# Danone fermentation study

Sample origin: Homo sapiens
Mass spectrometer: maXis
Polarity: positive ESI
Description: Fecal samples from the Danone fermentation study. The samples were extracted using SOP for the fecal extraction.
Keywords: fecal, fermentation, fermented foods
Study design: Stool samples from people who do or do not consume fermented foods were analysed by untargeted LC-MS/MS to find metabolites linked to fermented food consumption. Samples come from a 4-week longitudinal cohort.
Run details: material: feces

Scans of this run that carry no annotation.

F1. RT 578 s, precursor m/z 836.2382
836.2363 <100>, 833.7648 <21>, 783.3394 <20>, 101.1172 <19>, 87.0590 <18>, 157.1545 <16>, 833.2784 <16>, 337.1628 <15>, 795.6967 <14>, 244.2124 <14>, 117.1139 <14>, 783.6835 <14>, 833.8184 <13>, 467.4051 <13>, 584.0077 <13>, 679.5798 <12>, 525.4507 <11>, 447.3759 <11>, 175.1665 <11>, 409.3402 <11>, 343.3150 <9>, 360.3193 <9>, 563.4786 <8>, 496.4215 <8>, 834.2574 <8>, 325.2794 <8>, 390.3266 <8>, 554.4688 <8>

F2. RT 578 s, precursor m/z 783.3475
783.3480 <100>, 781.6889 <42>, 781.3594 <22>, 175.1641 <21>, 87.0597 <19>, 117.1097 <19>, 115.0964 <18>, 467.3933 <13>, 203.1658 <12>, 781.7558 <12>, 737.6429 <11>, 247.8803 <11>, 780.7488 <10>, 233.2229 <9>, 779.6537 <9>, 118.1148 <9>, 780.0773 <9>, 410.3491 <8>, 99.0972 <8>, 779.6924 <8>, 389.3210 <8>, 780.3906 <8>, 445.3174 <7>, 401.3456 <7>, 438.8745 <7>, 733.1714 <7>, 762.6501 <7>, 438.3655 <7>

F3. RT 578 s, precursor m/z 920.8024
117.1134 <100>, 679.5867 <83>, 175.1660 <75>, 737.6467 <64>, 244.2122 <63>, 273.2386 <62>, 563.4836 <57>, 447.3798 <51>, 621.5345 <48>, 302.2640 <45>, 186.1586 <45>, 115.0989 <44>, 215.1870 <44>, 87.0612 <43>, 505.4311 <42>, 795.6964 <42>, 331.2978 <39>, 233.2200 <38>, 101.1145 <38>, 157.1504 <37>, 99.0980 <36>, 916.7892 <35>, 853.7503 <33>, 917.2932 <33>, 911.8098 <31>, 273.7397 <29>, 917.7997 <29>, 389.3270 <29>

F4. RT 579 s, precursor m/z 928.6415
928.6407 <100>, 621.4234 <93>, 737.5037 <88>, 679.4593 <84>, 87.0429 <82>, 563.3781 <78>, 447.2954 <55>, 907.6183 <55>, 505.3331 <53>, 795.5516 <53>, 853.5880 <48>, 908.1150 <44>, 911.6252 <42>, 389.2479 <39>, 175.1297 <38>, 680.4636 <36>, 99.0801 <35>, 233.1728 <34>, 244.1685 <34>, 796.5375 <34>, 101.0968 <32>, 921.1488 <30>, 117.0887 <30>, 622.4229 <28>, 926.6849 <28>, 371.2380 <26>, 738.5015 <24>, 215.1471 <23>

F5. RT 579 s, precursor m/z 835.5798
835.5763 <100>, 833.0993 <13>, 783.8763 <11>, 175.1358 <11>, 833.6019 <10>, 783.5425 <9>, 99.0794 <8>, 305.8731 <8>, 157.1215 <7>, 409.2724 <7>, 273.1859 <6>, 621.4266 <6>, 235.1603 <6>, 583.3890 <6>, 117.0908 <5>, 525.3453 <5>, 699.4822 <5>, 87.0440 <5>, 108.0845 <5>, 337.1065 <5>, 380.2455 <5>, 496.3223 <5>, 306.2037 <5>, 737.5171 <5>, 612.9237 <5>, 719.4862 <5>, 438.7896 <4>, 466.2960 <4>

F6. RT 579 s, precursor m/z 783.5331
783.5346 <100>, 781.8794 <31>, 781.5422 <21>, 87.0437 <19>, 781.2114 <17>, 409.2631 <7>, 445.2484 <6>, 175.1289 <6>, 229.1506 <6>, 780.5891 <6>, 545.3599 <6>, 438.2842 <6>, 632.4213 <5>, 88.0439 <5>, 779.5344 <5>, 101.0977 <5>, 117.0877 <5>, 563.3803 <5>, 776.5493 <5>, 779.8889 <5>

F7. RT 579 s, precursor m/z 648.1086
337.1055 <100>, 648.1054 <37>, 338.1078 <18>, 186.1273 <4>, 646.4301 <4>, 117.0896 <4>, 99.0777 <3>, 645.4904 <3>, 157.1220 <3>, 244.1647 <3>, 232.1089 <2>, 247.1578 <2>, 506.3460 <2>, 622.4169 <2>, 302.2068 <2>, 337.0301 <2>

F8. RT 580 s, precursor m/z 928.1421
928.1473 <100>, 87.0432 <25>, 737.5018 <25>, 907.6256 <24>, 621.4142 <23>, 679.4587 <21>, 117.0914 <19>, 447.2886 <19>, 505.3355 <18>, 563.3810 <18>, 795.5463 <18>, 908.1313 <16>, 911.6273 <15>, 99.0822 <15>, 389.2535 <14>, 926.1677 <14>, 313.1951 <12>, 908.6268 <12>, 175.1347 <11>, 925.6611 <11>, 331.2139 <11>, 157.1229 <10>, 506.3393 <10>, 912.6430 <10>, 233.1755 <10>, 680.4599 <10>, 920.6475 <9>, 738.5057 <9>

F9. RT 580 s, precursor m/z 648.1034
337.1036 <100>, 648.1096 <50>, 338.1079 <11>, 646.4438 <8>, 267.1701 <4>, 117.0926 <4>, 646.1031 <4>, 233.1764 <3>, 438.2820 <3>, 505.3432 <3>, 645.4928 <3>, 204.1476 <3>, 621.4213 <3>, 99.0820 <2>, 466.7921 <2>, 503.3158 <2>, 87.0449 <2>, 644.5055 <2>, 495.3184 <2>, 186.1248 <2>, 283.9425 <2>, 81.0295 <2>, 426.4712 <2>, 623.4342 <2>

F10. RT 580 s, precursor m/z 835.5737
835.5815 <100>, 833.0929 <18>, 157.1228 <16>, 833.6121 <15>, 795.5456 <12>, 175.1299 <12>, 99.0815 <11>, 467.3121 <11>, 783.1982 <9>, 81.0295 <9>, 783.5341 <9>, 87.0451 <9>, 525.3658 <9>, 402.9411 <9>, 496.3351 <9>, 783.8748 <8>, 101.0954 <8>, 663.5345 <8>, 583.4013 <8>, 233.1776 <7>, 115.0761 <7>, 117.0902 <7>, 331.2294 <7>, 554.3721 <7>, 563.3715 <7>, 409.2651 <7>, 526.3687 <7>, 554.8726 <6>

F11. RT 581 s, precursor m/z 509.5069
254.2484 <100>, 282.2788 <93>, 509.5018 <70>, 255.2482 <23>, 142.9388 <23>, 283.2855 <20>, 271.2753 <18>, 299.3021 <16>, 281.2913 <12>, 253.2617 <9>, 300.2927 <7>, 226.2163 <6>, 282.2090 <6>, 507.5591 <6>, 310.3095 <5>, 283.1808 <5>, 507.2489 <5>, 243.2501 <4>, 283.1230 <4>, 339.1788 <4>, 491.5021 <4>, 253.8256 <4>, 159.1147 <4>, 225.1830 <4>, 167.0821 <3>, 506.5150 <3>, 123.1190 <3>, 227.2200 <3>

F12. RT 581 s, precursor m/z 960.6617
960.6675 <100>, 958.6913 <11>, 958.1895 <9>, 957.7113 <5>, 563.3796 <4>, 117.0907 <3>, 932.1577 <3>, 175.1330 <3>, 957.1584 <3>, 87.0442 <3>, 99.0814 <3>, 476.3358 <3>, 447.2916 <3>, 503.3233 <3>, 603.3994 <2>, 621.4205 <2>, 679.4705 <2>, 737.5050 <2>, 233.1676 <2>, 957.9999 <2>, 337.0964 <2>, 735.5104 <2>, 853.5756 <2>, 795.5157 <2>, 911.6336 <2>, 958.3465 <2>, 244.1689 <2>, 793.4876 <2>

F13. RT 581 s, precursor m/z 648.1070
648.1057 <100>, 337.1038 <80>, 338.1037 <8>, 175.1341 <5>, 117.0917 <5>, 81.0316 <5>, 646.4459 <4>, 247.8277 <4>, 267.1761 <4>, 305.2020 <4>, 505.3332 <4>, 233.1743 <3>, 99.0817 <3>, 186.1284 <3>, 467.3094 <3>, 438.2848 <3>, 248.1593 <3>, 215.1486 <3>, 185.1150 <3>, 272.1739 <2>, 244.1603 <2>, 447.2868 <2>, 496.3267 <2>, 641.7883 <2>, 621.4206 <2>, 157.1242 <2>

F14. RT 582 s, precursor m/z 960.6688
960.6657 <100>, 958.1851 <14>, 958.6842 <13>, 957.6730 <5>, 957.1752 <3>, 175.1307 <3>, 854.5939 <3>, 958.0148 <2>, 853.6024 <2>, 337.1006 <2>, 958.1036 <2>, 563.3638 <2>, 387.2407 <2>, 796.5494 <2>, 117.0900 <2>, 737.4960 <2>, 505.3321 <2>, 872.5739 <2>, 793.5059 <2>, 738.5034 <1>, 911.6320 <1>, 873.0750 <1>, 873.5983 <1>, 115.0754 <1>, 621.4176 <1>, 679.4677 <1>, 274.1812 <1>, 233.1710 <1>

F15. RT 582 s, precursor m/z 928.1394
928.1433 <100>, 87.0434 <45>, 908.1151 <43>, 907.6207 <38>, 908.6155 <28>, 117.0905 <24>, 926.1599 <18>, 679.4605 <18>, 925.6664 <17>, 795.5425 <16>, 203.1261 <15>, 175.1292 <15>, 233.1765 <15>, 81.0293 <14>, 923.6337 <14>, 737.5159 <14>, 853.5787 <14>, 447.2888 <11>, 911.6236 <11>, 505.3338 <11>, 99.0802 <11>, 115.0737 <9>, 157.1213 <9>, 621.4128 <8>, 909.1144 <8>, 563.3664 <8>, 680.4600 <8>, 389.2574 <8>

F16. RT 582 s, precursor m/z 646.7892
337.1024 <100>, 186.1241 <22>, 117.0895 <18>, 115.0775 <13>, 215.1407 <13>, 267.1751 <11>, 81.0306 <10>, 175.1334 <10>, 563.3783 <10>, 505.3395 <10>, 621.4219 <10>, 302.2018 <9>, 622.4148 <8>, 325.2226 <8>, 338.1068 <8>, 409.2643 <8>, 305.8683 <7>, 641.4630 <7>, 496.3239 <7>, 643.4821 <7>, 286.8574 <7>, 447.2931 <7>, 554.3757 <7>, 158.1200 <6>, 248.1616 <6>, 516.8523 <6>, 389.2607 <6>

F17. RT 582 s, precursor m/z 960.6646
960.6640 <100>, 958.6885 <18>, 958.1838 <15>, 957.6770 <4>, 957.1786 <3>, 175.1319 <3>, 621.4213 <2>, 505.3286 <2>, 117.0895 <2>, 563.3774 <2>, 737.4937 <2>, 447.2855 <2>, 795.5495 <2>, 872.5750 <1>, 853.5859 <1>, 679.4534 <1>, 911.6188 <1>, 81.0305 <1>, 389.2448 <1>, 796.5458 <1>, 273.1879 <1>, 233.1713 <1>, 506.3399 <1>, 950.1671 <1>, 87.0419 <1>, 445.2781 <1>, 958.0180 <1>, 956.1790 <1>

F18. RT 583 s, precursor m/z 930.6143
930.6206 <100>, 928.6431 <19>, 928.1427 <16>, 87.0427 <14>, 907.6208 <12>, 908.1160 <8>, 563.3766 <5>, 203.1307 <4>, 621.4136 <4>, 908.6311 <4>, 117.0889 <4>, 879.0923 <4>, 447.2893 <3>, 737.5023 <3>, 175.1313 <3>, 505.3274 <3>, 707.4527 <3>, 341.1881 <3>, 99.0782 <3>, 880.6077 <2>, 679.4705 <2>, 845.0400 <2>, 261.1701 <2>, 738.5247 <2>, 795.5336 <2>, 316.2079 <2>, 927.9084 <2>, 233.1759 <2>

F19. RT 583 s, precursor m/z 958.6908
958.6928 <100>, 737.4998 <26>, 117.0900 <23>, 679.4608 <23>, 621.4162 <21>, 795.5423 <20>, 854.6020 <15>, 911.6367 <15>, 447.2984 <15>, 853.5806 <14>, 793.5261 <13>, 505.3428 <13>, 957.1749 <13>, 619.4001 <12>, 563.3734 <11>, 313.1970 <10>, 389.2468 <10>, 175.1297 <10>, 955.7065 <10>, 677.4383 <10>, 735.4865 <9>, 796.5485 <9>, 337.1101 <9>, 793.4677 <8>, 157.1197 <8>, 429.2682 <8>, 233.1709 <8>, 99.0812 <7>

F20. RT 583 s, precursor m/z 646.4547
337.1027 <100>, 247.8293 <26>, 117.0907 <24>, 505.3299 <20>, 99.0799 <19>, 646.4455 <19>, 267.1721 <19>, 325.2251 <18>, 563.3796 <18>, 186.1223 <17>, 447.2892 <17>, 305.8703 <16>, 438.2873 <15>, 621.4213 <15>, 244.1644 <15>, 175.1299 <14>, 81.0308 <12>, 285.8502 <12>, 302.2042 <12>, 496.3276 <11>, 306.2013 <11>, 206.1400 <10>, 215.1458 <9>, 380.2437 <9>, 467.3062 <9>, 313.2017 <9>, 363.9136 <9>

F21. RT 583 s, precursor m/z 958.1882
958.1849 <100>, 621.4147 <17>, 795.5344 <17>, 737.4973 <15>, 956.6809 <14>, 389.2497 <13>, 563.3739 <13>, 679.4622 <12>, 117.0898 <12>, 233.1734 <12>, 447.2920 <12>, 175.1313 <11>, 911.6270 <11>, 680.4541 <10>, 738.5162 <10>, 796.5444 <10>, 505.3387 <10>, 853.5846 <9>, 955.7115 <9>, 115.0728 <9>, 561.3621 <8>, 954.6385 <8>, 273.1869 <7>, 677.4452 <7>, 331.2117 <7>, 912.6269 <7>, 735.4836 <7>, 854.6077 <7>

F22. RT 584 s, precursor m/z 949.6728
946.1417 <100>, 945.6470 <93>, 946.6494 <70>, 947.1407 <37>, 117.0903 <35>, 175.1312 <28>, 244.1654 <25>, 621.4172 <21>, 447.2920 <21>, 795.5434 <21>, 115.0738 <20>, 87.0451 <19>, 679.4612 <18>, 737.5024 <17>, 853.5891 <17>, 233.1752 <16>, 360.7520 <15>, 389.2564 <14>, 923.1429 <13>, 302.2098 <13>, 215.1436 <12>, 101.0949 <12>, 291.2140 <12>, 505.3422 <12>, 947.6376 <11>, 273.1842 <10>, 563.3890 <10>, 331.2313 <10>

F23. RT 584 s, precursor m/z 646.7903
337.1034 <100>, 505.3342 <36>, 247.8279 <35>, 646.7914 <33>, 117.0892 <32>, 186.1256 <30>, 267.1768 <30>, 305.8726 <29>, 244.1676 <29>, 233.1749 <26>, 447.2956 <24>, 621.4206 <23>, 175.1307 <23>, 81.0299 <22>, 389.2509 <22>, 380.2457 <21>, 99.0789 <19>, 215.1434 <19>, 438.2874 <18>, 325.2220 <18>, 286.8562 <17>, 467.3069 <17>, 157.1211 <17>, 273.1822 <16>, 563.3793 <16>, 306.2040 <15>, 101.0949 <15>, 302.2074 <15>

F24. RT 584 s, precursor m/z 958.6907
958.6904 <100>, 621.4202 <22>, 737.5004 <20>, 505.3315 <19>, 853.5875 <18>, 679.4586 <17>, 795.5394 <17>, 911.6219 <17>, 563.3754 <16>, 117.0896 <15>, 175.1324 <12>, 957.1800 <12>, 955.7128 <12>, 738.5086 <11>, 389.2564 <11>, 99.0823 <11>, 447.2875 <10>, 796.5380 <9>, 680.4568 <9>, 81.0307 <8>, 87.0433 <8>, 854.5898 <8>, 564.3744 <7>, 561.3586 <6>, 233.1719 <6>, 912.6241 <6>, 956.2090 <5>, 337.1050 <5>

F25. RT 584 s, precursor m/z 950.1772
946.1443 <100>, 946.6436 <60>, 117.0906 <44>, 273.1830 <36>, 945.6442 <30>, 737.4933 <27>, 175.1333 <27>, 947.1497 <26>, 563.3790 <26>, 947.6581 <22>, 389.2590 <20>, 233.1763 <20>, 621.4128 <19>, 679.4637 <18>, 505.3278 <16>, 101.0958 <16>, 291.2147 <16>, 447.3086 <15>, 186.1240 <14>, 302.2117 <14>, 795.5336 <14>, 157.1041 <13>, 176.1349 <13>, 215.1491 <12>, 922.6424 <12>, 244.1629 <12>, 115.0739 <11>, 99.0803 <11>

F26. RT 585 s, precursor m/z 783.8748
783.8741 <100>, 781.8827 <33>, 782.2194 <30>, 781.5342 <11>, 117.0898 <11>, 87.0433 <9>, 186.1197 <8>, 781.2070 <7>, 215.1435 <6>, 779.8792 <5>, 175.1327 <5>, 680.4671 <5>, 780.8994 <5>, 525.3485 <5>, 679.4531 <5>, 780.2085 <5>, 81.0298 <5>, 583.8995 <5>, 380.2458 <4>, 554.3660 <4>, 409.7706 <4>, 447.2977 <4>, 779.5424 <4>, 781.4271 <4>, 763.0068 <4>, 200.1278 <4>, 679.4121 <4>, 737.5016 <4>

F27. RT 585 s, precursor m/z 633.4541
108.0851 <100>, 117.0914 <82>, 166.1284 <62>, 81.0328 <56>, 137.1089 <53>, 631.4076 <47>, 175.1344 <44>, 233.1750 <42>, 447.2966 <37>, 253.1949 <34>, 186.1258 <30>, 389.2522 <29>, 633.4530 <29>, 244.1670 <29>, 296.1938 <28>, 101.0922 <27>, 448.2940 <27>, 215.1435 <26>, 273.1906 <25>, 621.4258 <25>, 429.2889 <25>, 195.8027 <24>, 467.3034 <23>, 319.1921 <23>, 115.0740 <22>, 629.7636 <22>, 195.1481 <19>, 564.3819 <19>

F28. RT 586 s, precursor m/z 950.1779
946.1468 <100>, 117.0901 <52>, 946.6469 <51>, 175.1317 <45>, 945.6494 <40>, 679.4570 <34>, 273.1880 <30>, 621.4281 <28>, 302.2077 <28>, 795.5464 <27>, 215.1451 <26>, 947.1497 <25>, 505.3390 <24>, 563.3782 <24>, 233.1751 <22>, 447.2932 <21>, 737.5052 <20>, 99.0816 <19>, 331.2124 <18>, 291.2199 <18>, 244.1632 <18>, 389.2587 <18>, 853.5854 <15>, 101.0954 <15>, 947.6485 <14>, 157.1190 <14>, 87.0435 <14>, 115.0737 <14>

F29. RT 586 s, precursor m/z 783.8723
783.8774 <100>, 782.2207 <26>, 781.8774 <17>, 781.5454 <9>, 117.0901 <8>, 157.1258 <6>, 496.3255 <6>, 679.4581 <5>, 525.3438 <5>, 621.4184 <5>, 670.4578 <5>, 776.2284 <5>, 780.5760 <4>, 305.8757 <4>, 447.2984 <4>, 99.0838 <4>, 175.1318 <4>, 438.2906 <4>, 737.4977 <4>, 233.1769 <4>, 554.3776 <3>, 781.8262 <3>, 293.2027 <3>, 389.2464 <3>, 186.1295 <3>, 777.5330 <3>

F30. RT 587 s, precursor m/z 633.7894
175.1324 <100>, 117.0907 <78>, 137.1080 <78>, 233.1741 <70>, 108.0875 <63>, 631.4044 <48>, 447.2943 <48>, 99.0792 <45>, 81.0317 <43>, 215.1504 <42>, 87.0423 <38>, 166.1265 <35>, 157.1221 <34>, 195.8037 <28>, 115.0741 <24>, 371.2408 <24>, 505.3281 <24>, 389.2512 <23>, 319.1843 <22>, 253.1927 <22>, 331.2100 <21>, 291.2224 <21>, 445.2745 <21>, 279.1956 <20>, 204.1591 <20>, 244.1674 <20>, 302.2051 <19>, 273.2010 <18>
